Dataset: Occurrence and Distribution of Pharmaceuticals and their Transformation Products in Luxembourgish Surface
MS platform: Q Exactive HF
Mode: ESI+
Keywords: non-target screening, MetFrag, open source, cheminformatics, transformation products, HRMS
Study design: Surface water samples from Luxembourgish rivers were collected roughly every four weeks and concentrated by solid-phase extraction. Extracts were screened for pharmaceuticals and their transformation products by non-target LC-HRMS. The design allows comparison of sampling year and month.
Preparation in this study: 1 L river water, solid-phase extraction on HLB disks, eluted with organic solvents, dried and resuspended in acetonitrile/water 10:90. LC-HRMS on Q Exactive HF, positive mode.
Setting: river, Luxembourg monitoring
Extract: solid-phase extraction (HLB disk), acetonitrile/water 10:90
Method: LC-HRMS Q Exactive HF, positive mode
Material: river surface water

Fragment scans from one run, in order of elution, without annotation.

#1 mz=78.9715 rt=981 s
{"masses": [63.9979,61.0108,62.0187], "heights": [100,34,9]}

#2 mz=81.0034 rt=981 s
{"masses": [65.9937,63.0066,64.0144], "heights": [100,36,8]}

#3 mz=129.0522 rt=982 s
{"masses": [83.0858,86.0965,55.0547,69.0701,84.0810,67.8846], "heights": [100,77,50,43,39,33]}

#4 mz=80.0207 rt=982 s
{"masses": [80.0216,63.9979,65.0012,64.9974,62.0141,62.0103,63.0220,63.0181,53.0388], "heights": [100,95,82,64,59,21,13,5,4]}

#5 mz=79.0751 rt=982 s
{"masses": [63.9979,61.0108,62.0187], "heights": [100,34,9]}

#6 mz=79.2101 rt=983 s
{"masses": [63.9979,61.0109,62.0187], "heights": [100,34,8]}

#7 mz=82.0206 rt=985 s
{"masses": [82.0206,65.9937,66.9971,64.0100,65.0178], "heights": [100,31,26,19,5]}

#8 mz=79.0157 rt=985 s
{"masses": [63.9979,61.0109,62.0187], "heights": [100,34,9]}

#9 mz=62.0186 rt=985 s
{"masses": [62.0187,59.9666,54.1913], "heights": [100,6,1]}

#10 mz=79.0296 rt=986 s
{"masses": [63.9979,61.0108,62.0187], "heights": [100,34,8]}

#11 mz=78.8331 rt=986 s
{"masses": [63.9979,61.0109,62.0187], "heights": [100,35,9]}

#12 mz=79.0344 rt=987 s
{"masses": [63.9979,61.0108,62.0187], "heights": [100,34,8]}

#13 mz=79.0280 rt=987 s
{"masses": [63.9979,61.0109,62.0187], "heights": [100,34,8]}

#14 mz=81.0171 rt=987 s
{"masses": [81.0171,65.9937,63.0066,64.0145], "heights": [100,58,21,5]}

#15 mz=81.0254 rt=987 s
{"masses": [65.9937,63.0066,64.0145], "heights": [100,36,8]}

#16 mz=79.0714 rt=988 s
{"masses": [63.9979,61.0109,62.0187], "heights": [100,35,8]}

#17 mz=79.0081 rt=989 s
{"masses": [63.9979,61.0109,62.0187], "heights": [100,34,8]}

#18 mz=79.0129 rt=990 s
{"masses": [63.9979,61.0108,62.0187], "heights": [100,34,8]}

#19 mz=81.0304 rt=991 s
{"masses": [65.9937,63.0066,64.0145], "heights": [100,36,8]}

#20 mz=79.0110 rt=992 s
{"masses": [63.9979,61.0108,62.0187], "heights": [100,34,8]}

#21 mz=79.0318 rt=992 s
{"masses": [63.9979,61.0108,62.0186], "heights": [100,35,8]}

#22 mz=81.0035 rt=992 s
{"masses": [65.9937,63.0066,64.0144], "heights": [100,36,9]}

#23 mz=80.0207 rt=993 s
{"masses": [80.0218,63.9979,65.0011,64.9974,62.0141,62.0103,63.0220,63.0181,53.0388], "heights": [100,92,76,59,57,21,13,5,4]}

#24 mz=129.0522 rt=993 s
{"masses": [112.0758,83.0856,86.0964,69.0702], "heights": [100,69,52,39]}

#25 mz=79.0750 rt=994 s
{"masses": [63.9979,61.0108,62.0187], "heights": [100,33,8]}

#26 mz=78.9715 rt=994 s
{"masses": [63.9979,61.0108,62.0187], "heights": [100,34,8]}

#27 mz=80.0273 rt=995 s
{"masses": [80.0246,63.9979,65.0012,64.9974,62.0142,62.0103,63.0220,63.0181,53.0388], "heights": [100,33,29,23,21,8,5,2,2]}

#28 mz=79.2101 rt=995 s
{"masses": [63.9979,61.0108,62.0187], "heights": [100,34,8]}

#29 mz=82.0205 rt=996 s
{"masses": [82.0205,65.9937,66.9971,64.0100,65.0178], "heights": [100,31,26,21,5]}

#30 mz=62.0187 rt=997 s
{"masses": [62.0187,59.9667], "heights": [100,6]}

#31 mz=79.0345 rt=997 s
{"masses": [63.9979,61.0108,62.0187], "heights": [100,34,8]}

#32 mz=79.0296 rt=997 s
{"masses": [63.9979,61.0108,62.0187], "heights": [100,34,8]}

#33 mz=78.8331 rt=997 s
{"masses": [63.9979,61.0108,62.0186], "heights": [100,33,9]}

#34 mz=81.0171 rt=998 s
{"masses": [81.0171,65.9937,63.0066,64.0145], "heights": [100,60,21,5]}

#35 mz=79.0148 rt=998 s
{"masses": [63.9979,61.0109,62.0187], "heights": [100,35,8]}

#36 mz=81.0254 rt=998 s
{"masses": [65.9937,63.0066,64.0145], "heights": [100,37,8]}

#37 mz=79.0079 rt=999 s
{"masses": [63.9979,61.0108,62.0187], "heights": [100,34,9]}

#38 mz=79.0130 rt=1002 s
{"masses": [63.9979,61.0108,62.0187], "heights": [100,34,8]}

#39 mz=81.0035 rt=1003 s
{"masses": [65.9937,63.0066,64.0144], "heights": [100,36,9]}

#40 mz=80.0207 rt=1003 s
{"masses": [80.0245,80.0214,63.9979,65.0011,64.9973,62.0141,62.0103,63.0220,63.0180,53.0388], "heights": [100,37,34,29,23,21,8,5,2,1]}
